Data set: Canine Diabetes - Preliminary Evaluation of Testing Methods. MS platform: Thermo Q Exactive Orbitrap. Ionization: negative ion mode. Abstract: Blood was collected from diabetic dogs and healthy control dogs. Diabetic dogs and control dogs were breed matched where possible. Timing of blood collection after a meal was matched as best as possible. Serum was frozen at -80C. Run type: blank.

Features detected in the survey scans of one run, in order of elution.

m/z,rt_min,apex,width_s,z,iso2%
92.975,11.96,2.2e4,68,-,-
94.925,11.99,4.5e4,25,-,-
257.176,12.00,5.3e4,2,1,-
138.860,12.00,2.2e4,57,-,-
201.150,12.01,3.8e4,2,-,-
93.007,12.01,9.4e4,3,-,-
183.102,12.01,4.0e4,2,-,-
93.007,12.04,9.4e4,2,-,-
112.999,12.06,9.1e4,58,-,-
166.051,12.06,3.1e4,4,-,-
500.278,12.07,2.0e4,5,-,-
279.160,12.07,3.4e4,3,1,-
98.906,12.07,2.2e4,171,-,-
211.134,12.09,2.5e4,3,-,-
177.092,12.10,6.9e4,2,1,-
90.933,12.10,5.1e4,16,-,-
236.142,12.10,4.6e4,3,1,-
197.963,12.11,1.0e5,80,-,-
94.980,12.11,3.1e4,117,-,-
236.105,12.11,1.1e5,2,1,-
221.154,12.11,1.0e5,2,1,-
93.007,12.11,9.9e4,2,-,-
169.929,12.11,5.5e4,83,-,-
220.146,12.11,5.2e4,2,-,-
351.134,12.11,4.3e4,2,1,35
429.151,12.11,3.4e4,2,1,-
188.898,12.11,3.3e4,49,-,-
207.931,12.11,3.0e4,93,-,-
423.133,12.11,2.6e4,2,-,-
89.024,12.12,1.3e5,17,-,-
329.152,12.12,1.2e5,2,1,28
273.207,12.12,7.0e4,2,1,-
395.244,12.12,4.8e4,2,1,-
142.910,12.12,4.4e4,85,-,-
140.913,12.12,6.4e4,89,-,-
152.939,12.12,3.9e4,66,-,-
431.220,12.12,3.4e4,2,1,30
93.007,12.13,1.0e5,2,-,-
88.988,12.15,2.0e4,2,-,-
169.123,12.16,6.0e4,2,1,-
